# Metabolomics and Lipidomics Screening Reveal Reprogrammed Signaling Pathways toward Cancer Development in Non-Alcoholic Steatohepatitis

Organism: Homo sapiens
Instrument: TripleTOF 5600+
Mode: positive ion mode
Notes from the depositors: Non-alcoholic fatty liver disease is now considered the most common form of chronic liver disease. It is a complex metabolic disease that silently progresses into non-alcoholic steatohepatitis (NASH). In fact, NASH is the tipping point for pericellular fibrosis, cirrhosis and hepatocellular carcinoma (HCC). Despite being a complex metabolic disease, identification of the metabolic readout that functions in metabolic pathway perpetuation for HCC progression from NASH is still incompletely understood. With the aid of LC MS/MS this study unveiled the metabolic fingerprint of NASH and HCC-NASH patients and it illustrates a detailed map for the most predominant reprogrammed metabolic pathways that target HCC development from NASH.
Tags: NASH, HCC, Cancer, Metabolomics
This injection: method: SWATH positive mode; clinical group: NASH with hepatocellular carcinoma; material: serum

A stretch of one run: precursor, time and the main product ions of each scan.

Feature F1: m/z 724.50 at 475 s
mass: [709.2506,708.2495,690.2415,686.8132,647.3404,646.3377,645.3333,632.8046,632.3040,575.2987,574.2968,561.1821,543.1680,446.2584,445.2549,389.1321,242.0789,187.0726]
rel_int: [109,243,159,109,107,448,999,128,165,181,586,210,122,138,560,239,188,136]

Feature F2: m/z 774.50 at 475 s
mass: [772.2947,771.7909,771.2905,769.8547,769.3517,768.8505,764.3045,763.8024,763.3022,755.8149,755.3138,754.3133,753.8122,753.3120,752.8103,752.3110,645.3311]
rel_int: [33,45,54,55,95,108,53,78,108,53,69,41,161,542,999,423,35]

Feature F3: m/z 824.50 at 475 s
mass: [821.3326,820.8299,820.3297,819.8277,810.3374,809.8387,809.3362,808.8347,771.3394,770.8386,761.2778,760.3505,759.8466,758.4158,646.3377,645.3329,574.2950,445.2524]
rel_int: [31,81,125,150,91,578,999,230,33,41,38,46,59,58,40,89,52,54]

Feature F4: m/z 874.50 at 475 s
mass: [874.4874,869.7664,866.4762,865.4623,864.4750,862.4793,861.4749,861.2919,860.4814,858.7785,858.2781,857.7836,855.4861,854.5024,853.5208,852.5207,850.8016,808.8019]
rel_int: [345,349,375,791,999,366,305,318,901,374,536,622,303,377,331,349,400,308]

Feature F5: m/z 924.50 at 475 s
mass: [921.5565,920.5483,919.5516,918.4952,916.0239,915.5254,910.4827,909.4886,908.9737,908.5291,908.4740,907.5456,906.4743,905.4909,904.4765,903.5186,902.4941,901.4980]
rel_int: [230,357,340,207,216,343,189,225,209,207,424,700,758,999,242,228,238,195]

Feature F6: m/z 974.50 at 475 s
mass: [974.5138,972.5602,971.5626,967.8644,967.5241,961.5148,960.5475,959.5399,954.5202,954.1843,953.8378,953.5115,952.4270,951.3922,950.5701,949.5773,733.8298,733.3314]
rel_int: [388,673,999,353,597,715,443,803,380,453,572,480,446,524,330,315,452,639]

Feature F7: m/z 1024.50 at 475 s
mass: [1022.5190,1021.5065,1020.5107,1006.5541,1005.5331,1004.5493,1003.5449,1001.5662,827.8087,809.8342,809.3369,808.8309,752.3088,744.8255,744.3151,734.3358,733.8367,733.3318]
rel_int: [191,511,999,122,236,149,247,138,88,122,331,350,106,73,121,70,103,176]

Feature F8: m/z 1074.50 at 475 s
mass: [1072.5989,1071.6160,1070.6234,1062.6301,1061.6514,1060.6427,1058.6171,1058.4713,1057.5913,1056.5988,1055.5979,827.8107,820.8473,820.3326,819.8183,809.8403,809.3340,808.8356]
rel_int: [350,344,792,238,552,976,231,457,390,402,389,318,236,225,461,315,737,999]

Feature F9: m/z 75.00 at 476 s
mass: [72.0815,71.0614,70.0676,69.0459,65.0412,61.0336,60.0827,60.0485,59.0508,57.0693,55.0570,53.0386,53.0030]
rel_int: [74,32,44,63,43,117,56,57,999,35,39,36,155]

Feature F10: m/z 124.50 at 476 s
mass: [122.0952,121.0256,118.0860,114.0909,108.0781,91.0532,81.0677,79.0539,77.0375,73.0637,72.0795,70.0643,69.0710,65.0381,59.0714,59.0481,58.0642,55.0535]
rel_int: [204,182,999,137,177,172,127,177,201,303,298,257,131,343,239,484,829,141]

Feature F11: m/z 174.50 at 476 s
mass: [171.0965,163.0372,162.1146,160.0954,157.0846,149.0217,135.0439,115.0537,107.0823,105.0683,93.0687,91.0531,84.9578,77.0370,73.0642,69.0692,59.0485,55.0534]
rel_int: [400,642,790,636,506,999,867,511,401,396,486,486,515,452,427,410,520,407]

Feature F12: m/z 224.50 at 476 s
mass: [220.1813,219.1759,217.1016,216.1565,206.1600,205.1571,205.1227,177.0520,173.0813,165.0537,159.0648,149.0218,148.1078,145.1010,134.0587,130.0502,129.0672,69.0698]
rel_int: [415,287,204,227,236,916,190,180,195,202,341,999,203,225,190,176,216,182]

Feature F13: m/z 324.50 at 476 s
mass: [321.1319,318.1355,317.1042,315.0960,311.1975,305.0692,304.2044,303.1461,301.1419,289.1127,249.1558,239.1057,216.0451,197.9282,157.0781,138.0885,133.0874,128.0707]
rel_int: [896,507,601,489,721,390,999,535,977,663,887,471,391,764,397,385,638,407]

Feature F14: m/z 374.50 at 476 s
mass: [372.2310,372.1003,371.2305,371.0994,369.1997,365.1628,361.1432,357.0656,356.0715,355.0738,347.2068,305.1927,267.0010,199.9230,149.0224,133.0863,89.0598,86.0603]
rel_int: [292,207,571,353,241,398,269,239,262,999,293,219,351,210,792,424,232,244]

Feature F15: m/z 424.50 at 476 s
mass: [421.1542,418.2498,417.2558,416.2592,415.2559,411.2223,409.1848,407.1621,404.7532,295.1070,285.1358,221.0881,207.0340,177.1136,147.0639,133.0860,89.0592,86.0608]
rel_int: [87,105,82,231,999,149,241,90,83,88,79,107,92,150,82,324,183,104]

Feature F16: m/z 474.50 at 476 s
mass: [461.2860,460.2847,459.2786,455.2504,454.2831,453.2116,445.2561,445.1184,415.2529,371.2282,341.0164,309.1911,265.1655,221.1384,177.1118,134.0906,133.0860,89.0604]
rel_int: [110,466,999,113,59,135,73,50,95,60,52,61,85,111,346,59,517,243]

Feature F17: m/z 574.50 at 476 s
mass: [567.2906,566.2875,565.2836,562.3322,561.3323,560.3273,545.3082,544.3074,543.3004,499.2775,455.2443,349.1884,305.1622,261.1353,177.1125,155.0717,133.0872,89.0599]
rel_int: [77,296,999,131,370,648,126,444,886,69,53,56,97,70,97,105,212,87]

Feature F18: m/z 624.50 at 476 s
mass: [622.7685,620.3625,615.2811,614.7817,611.3536,610.3542,610.1776,609.3104,606.3382,605.3542,604.7917,604.3251,603.7927,588.3583,587.3251,575.2932,574.2960,445.2511]
rel_int: [360,192,560,549,265,647,198,269,210,418,286,999,864,315,307,214,511,479]

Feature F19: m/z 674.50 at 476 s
mass: [669.3589,667.3914,666.3815,663.3623,661.3746,660.8793,656.3787,655.3930,653.3854,651.2775,650.3832,649.8981,646.3320,645.3315,642.3877,641.8863,574.2908,445.2497]
rel_int: [225,254,308,230,268,238,226,262,234,324,361,255,340,999,369,413,495,325]

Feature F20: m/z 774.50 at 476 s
mass: [772.2935,771.7927,771.2941,769.8601,769.3558,768.8562,764.3074,763.8072,763.3044,758.4202,755.8188,755.3171,754.3167,753.8190,753.3162,752.8140,752.3137,645.3327]
rel_int: [70,105,137,134,245,278,128,185,247,62,115,165,78,242,898,800,999,80]

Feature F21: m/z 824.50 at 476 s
mass: [820.8320,820.3309,819.8290,810.3450,809.8430,809.3391,808.8364,808.4974,796.4976,771.3410,770.8385,760.3505,759.8499,758.4158,646.3339,645.3324,574.2952,445.2526]
rel_int: [85,155,189,256,521,999,571,39,51,44,37,71,82,77,46,126,61,70]

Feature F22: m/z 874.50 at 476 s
mass: [868.7739,866.4645,865.4630,864.4650,863.4911,862.4850,861.4751,861.0007,860.4819,860.0005,859.4852,858.4561,858.2773,857.7708,855.4893,854.4972,853.5045,852.5015]
rel_int: [257,366,420,999,401,321,413,293,621,336,263,324,460,452,291,291,326,287]

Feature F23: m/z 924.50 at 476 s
mass: [924.5089,922.5168,921.5350,920.5678,920.4721,920.1522,919.5511,917.5187,916.5397,910.5274,909.4672,908.9810,908.5215,907.5483,906.4952,905.4816,903.4951,901.4876]
rel_int: [162,187,327,215,205,137,479,165,201,136,232,207,534,892,671,999,221,178]

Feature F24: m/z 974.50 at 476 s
mass: [972.5603,971.5518,967.5340,965.5720,961.5364,961.1841,960.5587,959.5085,954.5248,954.1833,953.8505,952.4942,951.4153,950.5826,744.3210,734.3381,733.8364,733.3347]
rel_int: [420,612,444,332,524,336,441,348,392,383,422,326,577,452,410,308,758,999]

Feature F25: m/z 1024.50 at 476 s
mass: [1022.5217,1021.5196,1020.5187,1019.5411,1018.5951,1017.5551,1007.5392,1006.5469,1005.5430,1004.5505,1003.5538,1002.5518,1001.5478,809.8364,809.3363,808.8378,744.3313,733.3319]
rel_int: [234,660,999,90,108,117,102,147,250,220,305,109,145,110,291,337,101,122]

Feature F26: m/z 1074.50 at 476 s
mass: [1072.5969,1071.6178,1070.6185,1062.6299,1061.6410,1060.6550,1059.4535,1058.6023,1058.4492,1057.5989,1056.5795,1055.6102,1054.5997,820.3208,819.8356,809.8430,809.3329,808.8325]
rel_int: [564,628,999,373,484,642,284,475,316,664,955,261,276,272,306,353,471,691]

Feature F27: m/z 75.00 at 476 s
mass: [73.0673,70.0640,69.0449,67.0565,65.0398,61.0341,60.0752,60.0452,59.0503,56.0500,55.0550,53.9976,53.0379,53.0017,51.0235]
rel_int: [45,159,166,31,115,201,51,60,999,32,42,52,42,62,41]

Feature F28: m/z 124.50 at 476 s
mass: [121.0867,121.0299,118.0852,93.0630,92.0474,91.0538,79.0529,77.0378,73.0632,72.0794,70.0640,69.0697,65.0382,59.0717,59.0486,58.0642,55.0538,51.0220]
rel_int: [158,209,999,144,135,299,209,184,440,169,224,133,435,193,480,991,378,146]

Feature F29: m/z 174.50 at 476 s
mass: [163.1164,163.0388,162.1152,149.0262,135.1036,135.0466,121.0319,119.0859,118.0653,117.0716,115.0552,105.0689,103.0405,93.0716,91.0550,84.9601,77.0398,73.0652]
rel_int: [381,698,826,999,356,675,413,406,371,406,357,420,364,435,525,394,464,357]

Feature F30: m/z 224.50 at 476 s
mass: [220.1817,219.1742,217.1101,215.1398,205.1585,201.1278,188.0721,165.0547,159.0674,158.0278,149.0240,147.0786,145.0983,130.0503,129.0685,117.0738,111.1177,93.0696]
rel_int: [510,273,220,224,917,266,309,232,368,205,999,220,239,245,323,200,223,252]

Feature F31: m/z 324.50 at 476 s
mass: [321.1386,319.1401,317.1129,311.2076,305.1426,304.1997,303.1512,301.1380,289.1230,255.0982,217.1005,199.1693,177.1125,145.0997,133.0857,129.0546,111.1147,89.0576]
rel_int: [459,332,425,562,387,986,769,999,496,309,521,351,412,330,808,321,364,456]

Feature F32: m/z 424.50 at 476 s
mass: [422.1932,419.2610,416.2564,415.2610,411.2223,409.1947,405.1591,404.7584,399.2221,398.7573,341.0226,295.1045,221.1377,221.0856,177.1136,133.0870,89.0611,86.0607]
rel_int: [98,148,323,999,159,418,133,99,123,126,137,138,101,177,169,308,205,156]

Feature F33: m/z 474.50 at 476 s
mass: [461.2880,460.2863,459.2809,455.2485,454.2872,453.2119,445.2549,445.1211,415.2576,371.2283,341.0209,309.1931,265.1650,221.1401,177.1134,175.0965,133.0872,89.0604]
rel_int: [122,448,999,102,54,103,75,54,68,61,58,62,76,107,280,55,520,217]

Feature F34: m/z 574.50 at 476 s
mass: [567.2899,566.2880,565.2834,562.3337,561.3320,560.3272,545.3104,544.3060,543.3010,499.2782,455.2512,349.1884,305.1624,261.1360,177.1124,155.0710,133.0862,89.0599]
rel_int: [72,291,999,145,393,585,149,485,864,70,58,58,84,65,94,93,168,73]

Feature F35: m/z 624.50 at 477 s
mass: [622.7701,615.2874,614.7827,611.3616,610.3550,609.3124,606.3448,605.3506,604.7984,604.3071,603.7897,602.3650,594.3563,588.3753,587.3282,586.3558,574.2944,445.2537]
rel_int: [327,499,478,313,715,252,240,460,290,932,999,244,236,320,316,262,409,356]

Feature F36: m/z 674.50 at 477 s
mass: [671.3604,667.4115,666.3897,661.3802,660.8802,654.3257,652.8190,651.2796,650.8916,650.3898,649.8939,649.3784,646.3335,645.3340,642.3945,641.8950,574.2971,445.2509]
rel_int: [233,314,363,300,333,223,262,240,268,507,317,284,390,999,477,408,442,430]

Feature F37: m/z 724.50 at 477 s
mass: [721.4205,708.2538,690.2431,686.8137,647.3418,646.3408,645.3348,632.3075,575.3024,574.2984,561.1826,543.1702,446.2586,446.1550,445.2542,389.1341,242.0802,187.0736]
rel_int: [105,248,153,113,142,410,999,156,169,567,190,135,127,113,513,234,157,122]

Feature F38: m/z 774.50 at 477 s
mass: [772.2858,771.7922,771.2885,770.3578,769.8541,769.3555,768.8524,764.3035,763.8034,763.3036,755.8170,755.3151,754.3127,753.8148,753.3155,752.8127,752.3119,645.3293]
rel_int: [84,114,132,74,137,223,287,104,253,265,139,186,95,287,958,819,999,80]

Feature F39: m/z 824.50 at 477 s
mass: [820.8287,820.3274,819.8297,818.4757,810.3425,809.8379,809.3350,808.8339,808.4925,770.8331,761.2821,760.3491,759.8485,758.4200,646.3358,645.3336,574.2958,445.2541]
rel_int: [71,139,126,46,117,502,999,533,45,46,42,73,73,80,47,118,63,61]

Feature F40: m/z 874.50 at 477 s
mass: [867.4986,865.4838,865.0413,864.4676,863.5165,862.4947,861.4861,861.0009,860.4775,860.0001,858.2821,857.7740,857.4856,855.4856,852.5128,851.3060,850.7925,744.3286]
rel_int: [260,560,307,999,255,448,392,303,903,482,365,409,293,275,519,303,351,260]

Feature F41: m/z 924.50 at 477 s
mass: [922.5432,921.5410,920.5695,919.5536,918.5413,917.5308,916.5446,916.0403,914.5103,909.5533,908.9630,908.5727,908.4703,907.5532,906.4802,905.4819,903.5104,902.5114]
rel_int: [315,380,289,420,362,315,267,254,232,210,218,219,429,766,711,999,209,273]

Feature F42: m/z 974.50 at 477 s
mass: [974.5144,972.5607,971.5612,968.5200,967.5182,967.1782,965.5815,961.5350,961.1794,960.5456,959.5485,954.1859,953.8500,953.5159,951.4028,949.5859,733.8411,733.3363]
rel_int: [331,741,999,346,394,286,394,662,301,678,907,348,477,670,543,324,399,548]

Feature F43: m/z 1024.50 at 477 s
mass: [1022.5038,1021.5136,1020.5121,1019.5836,1007.5372,1006.5367,1005.5368,1004.5499,1003.5370,1002.5458,1001.5531,809.8334,809.3341,808.8276,752.8104,752.3119,744.3246,733.3271]
rel_int: [252,479,999,123,79,149,272,157,261,110,153,129,277,215,74,100,95,108]

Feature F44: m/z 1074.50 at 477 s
mass: [1072.6034,1071.6178,1070.6071,1062.6338,1061.6302,1060.6251,1060.1277,1058.6089,1058.4536,1057.5977,1056.5802,1055.5582,1054.6353,819.8248,809.8340,809.3322,808.8329,752.8085]
rel_int: [428,389,867,225,454,999,204,260,201,528,649,249,219,237,231,632,564,219]

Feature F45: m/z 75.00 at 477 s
mass: [72.0804,70.0632,69.0432,61.0293,60.0785,60.0470,59.0485,58.0629,58.0269,57.0575,55.0527,53.0370,53.0020]
rel_int: [60,41,189,195,42,82,999,38,104,41,68,59,126]

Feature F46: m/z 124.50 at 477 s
mass: [122.0941,121.0247,119.0844,118.0846,100.0753,93.0562,91.0516,79.0539,77.0393,73.0634,72.0821,70.0645,69.0670,65.0381,59.0712,59.0481,58.0644,55.0548]
rel_int: [112,235,104,999,98,101,194,107,155,275,124,243,112,307,191,415,582,108]

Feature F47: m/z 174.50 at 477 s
mass: [169.0706,165.0811,163.1207,163.0417,162.1143,157.0949,149.0246,135.1039,135.0448,133.0671,128.0619,120.0824,115.0543,105.0711,93.0659,77.0383,73.0658,70.0662]
rel_int: [250,362,300,451,999,268,847,410,441,253,235,258,304,242,323,300,375,238]

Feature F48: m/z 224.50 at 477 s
mass: [220.1815,217.1085,216.1567,206.1626,205.1584,188.0714,173.0872,165.0574,159.0653,149.0233,134.0609,130.0490,129.0689,127.1127,119.0843,111.1179,91.0537,69.0709]
rel_int: [168,158,182,139,999,166,142,273,306,850,228,237,266,140,135,150,167,145]

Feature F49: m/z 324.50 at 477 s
mass: [321.1278,317.1824,317.1356,313.1096,304.2049,302.1425,301.1398,289.1183,283.1782,275.1092,241.1087,219.1089,197.9266,165.0842,151.1009,133.0853,111.1155,89.0573]
rel_int: [430,426,592,488,918,385,963,999,451,397,401,545,481,449,360,660,370,393]

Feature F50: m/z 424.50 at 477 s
mass: [416.2598,415.2540,415.1678,411.2191,409.1779,406.2626,405.7619,315.2523,297.2401,295.1075,203.1276,186.1200,185.1162,177.1124,139.1115,133.0867,89.0600,86.0601]
rel_int: [218,750,111,250,199,120,115,340,154,136,145,166,999,120,178,277,172,120]

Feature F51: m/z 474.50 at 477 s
mass: [461.2890,460.2838,459.2790,455.2468,454.2859,453.2113,445.2638,445.1193,415.2543,371.2262,341.0172,309.1909,265.1649,221.1382,177.1117,134.0907,133.0860,89.0600]
rel_int: [122,423,999,105,71,94,54,68,87,56,61,52,68,90,268,48,488,229]

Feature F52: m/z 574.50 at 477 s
mass: [567.2906,566.2894,565.2840,562.3328,561.3308,560.3268,545.3077,544.3064,543.3010,499.2770,455.2483,349.1875,305.1617,261.1350,177.1140,155.0719,133.0870,89.0599]
rel_int: [73,304,999,144,379,569,129,461,901,64,52,55,86,56,91,94,167,70]

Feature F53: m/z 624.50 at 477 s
mass: [622.7711,620.3621,615.2862,614.7874,611.3600,610.3616,610.1857,609.3083,606.3228,605.3500,604.8019,604.3554,604.3027,603.7955,588.3757,587.3309,574.2992,445.2510]
rel_int: [272,213,427,391,293,814,198,260,226,456,383,465,646,999,300,329,424,360]

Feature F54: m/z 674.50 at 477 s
mass: [672.3721,671.3521,666.3857,661.3737,660.8843,656.3854,654.3593,653.3895,651.2822,650.3942,649.8895,649.3798,646.3369,645.3365,642.3977,641.8931,574.2906,445.2530]
rel_int: [300,281,433,333,410,373,438,332,270,558,506,382,361,999,606,490,421,362]

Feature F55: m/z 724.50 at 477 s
mass: [710.4099,708.2507,690.2334,686.8063,647.3303,646.3336,645.3303,632.3024,575.2947,574.2922,561.1767,543.1696,446.2547,446.1539,445.2520,389.1306,242.0776,187.0710]
rel_int: [120,266,192,109,114,441,999,141,205,604,239,136,155,142,598,251,187,152]

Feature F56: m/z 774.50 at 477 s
mass: [772.2948,771.7877,771.2875,769.8532,769.3542,768.8489,764.3066,763.8000,763.3026,756.3121,755.8185,755.3141,754.3159,753.8148,753.3148,752.8120,752.3096,645.3304]
rel_int: [59,92,130,85,197,218,97,159,196,57,108,134,85,228,765,999,804,57]

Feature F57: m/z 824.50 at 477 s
mass: [820.8303,820.3254,819.8243,818.4800,810.3359,809.8353,809.3332,808.8340,771.3377,770.8407,761.2725,760.3492,759.8442,758.4158,646.3389,645.3347,574.2943,445.2528]
rel_int: [99,193,199,69,144,352,999,752,52,70,58,79,107,110,67,164,90,92]

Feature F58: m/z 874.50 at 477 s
mass: [866.4776,865.4756,864.4816,863.5161,862.4661,861.4966,860.4913,860.0048,858.7858,858.4629,858.2850,857.7896,855.4798,854.5063,852.5063,851.4995,850.4712,842.2200]
rel_int: [413,599,999,331,326,511,992,547,339,340,511,701,329,329,396,406,357,293]

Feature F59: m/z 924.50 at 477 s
mass: [921.5689,920.5623,920.0679,919.5618,917.5297,916.0452,915.5481,914.5182,910.5107,909.4852,908.5394,907.5546,906.5200,906.4562,905.5006,904.5192,902.5044,901.5141]
rel_int: [212,318,183,324,192,201,218,211,270,257,549,741,416,258,999,266,183,180]

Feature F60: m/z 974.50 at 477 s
mass: [972.5424,971.5594,969.5198,967.8542,967.5312,965.5753,961.5115,960.5520,959.5516,954.5238,954.1911,953.8545,953.5234,951.4069,950.5684,949.5672,733.8336,733.3303]
rel_int: [559,908,342,455,411,381,562,591,984,530,398,389,595,603,369,392,770,999]

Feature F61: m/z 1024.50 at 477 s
mass: [1022.5258,1021.5193,1020.5182,1019.5659,1016.5778,1006.5313,1005.5363,1004.5281,1003.5466,1001.5533,809.8315,809.3300,808.8300,771.2802,752.3068,744.3222,733.8350,733.3417]
rel_int: [120,645,999,135,114,108,220,144,271,137,116,313,350,93,107,130,94,114]

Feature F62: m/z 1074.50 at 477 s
mass: [1072.6216,1071.6299,1070.6211,1062.6259,1061.6438,1060.6451,1058.6141,1057.5953,1056.6031,1055.5767,1054.5776,828.3104,820.3232,819.8276,809.8383,809.3353,808.8342,752.3117]
rel_int: [343,673,984,347,638,894,328,629,999,340,365,252,229,261,260,612,837,319]

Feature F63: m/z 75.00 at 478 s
mass: [73.0609,72.0812,69.0446,65.0386,61.0365,60.0835,60.0473,59.0507,55.0540,53.0392,53.0038,51.0223]
rel_int: [42,63,113,60,234,72,106,999,60,131,104,53]

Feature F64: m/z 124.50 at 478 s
mass: [122.1002,121.0823,121.0296,118.0874,115.0789,93.0620,91.0546,79.0546,77.0405,73.0659,70.0669,69.0708,67.0572,65.0395,59.0723,59.0506,58.0660,55.0548]
rel_int: [121,187,285,999,200,154,162,141,145,253,179,100,135,286,169,338,629,110]

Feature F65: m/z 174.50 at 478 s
mass: [171.0993,163.1206,163.0414,162.1140,161.0970,158.0958,149.1180,149.0236,135.1010,135.0433,130.0784,121.0320,117.0684,107.0865,105.0686,93.0682,86.0985,73.0654]
rel_int: [232,379,531,733,315,336,370,999,483,310,257,325,250,257,267,251,313,376]

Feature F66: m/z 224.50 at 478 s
mass: [220.1804,219.1751,205.1580,201.1170,188.0684,173.0861,165.0575,160.0730,159.0650,149.0230,147.0756,145.1006,134.0593,130.0486,129.0674,111.1169,69.0688,57.0693]
rel_int: [360,214,999,123,127,147,220,120,308,687,231,131,167,322,214,129,140,148]

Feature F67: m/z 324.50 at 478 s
mass: [321.1302,319.1273,317.1091,311.2093,308.1247,307.1661,304.2025,302.1376,301.1361,289.1191,243.1219,217.0928,199.1661,197.9272,161.0885,159.0723,133.0846,129.0580]
rel_int: [297,285,514,328,462,336,838,311,999,315,310,377,252,333,284,304,429,254]

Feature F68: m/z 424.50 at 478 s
mass: [419.7574,416.2582,415.2545,411.2204,409.1869,406.2580,405.7578,404.7498,401.2329,399.2386,371.2292,221.0825,207.0306,177.1103,133.0843,89.0588,87.0429,86.0578]
rel_int: [127,251,999,126,170,128,157,122,143,159,117,128,128,244,288,209,142,198]

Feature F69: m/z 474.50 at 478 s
mass: [461.2838,460.2852,459.2776,455.2453,454.7913,454.2859,453.2090,445.2584,445.1188,415.2520,371.2255,341.0188,265.1629,221.1370,177.1117,134.0882,133.0851,89.0589]
rel_int: [134,409,999,98,49,77,100,66,50,65,59,69,57,91,267,54,456,237]

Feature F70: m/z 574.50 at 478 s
mass: [567.2881,566.2839,565.2808,562.3311,561.3286,560.3231,545.3047,544.3025,543.2977,499.2715,455.2482,349.1846,305.1590,261.1322,177.1116,155.0698,133.0852,89.0588]
rel_int: [81,288,999,124,376,576,132,421,838,60,51,56,67,47,83,91,163,75]

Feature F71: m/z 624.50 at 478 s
mass: [622.7666,620.3586,615.2844,614.7836,611.3544,610.3587,610.1824,609.3041,605.3421,604.7943,604.3295,603.7926,594.3558,588.3710,587.3286,586.3610,574.2966,445.2482]
rel_int: [206,196,406,368,273,609,203,194,448,286,999,837,284,440,303,215,346,304]

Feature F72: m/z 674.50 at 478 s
mass: [667.3857,666.3812,661.3763,660.8753,655.4008,653.3915,650.8912,650.3879,649.8882,649.3829,646.3311,645.3320,643.3967,642.9031,642.3947,641.8991,574.2902,445.2525]
rel_int: [362,377,385,404,311,382,284,587,478,278,388,999,249,279,640,588,447,426]

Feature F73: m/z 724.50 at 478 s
mass: [710.4020,708.2495,705.4239,697.4248,690.2326,646.3314,645.3295,632.3022,575.2986,574.2917,561.1786,543.1668,446.2542,446.1513,445.2513,389.1294,242.0771,187.0701]
rel_int: [123,237,150,146,134,423,999,138,150,520,186,127,128,116,503,216,135,123]

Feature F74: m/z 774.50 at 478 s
mass: [772.2906,771.7922,771.2872,769.8507,769.3500,768.8483,764.3001,763.8028,763.3004,758.4109,755.8156,755.3127,754.3058,753.8116,753.3093,752.8096,752.3069,645.3283]
rel_int: [48,61,119,77,126,153,66,96,137,45,79,93,48,121,356,999,565,44]
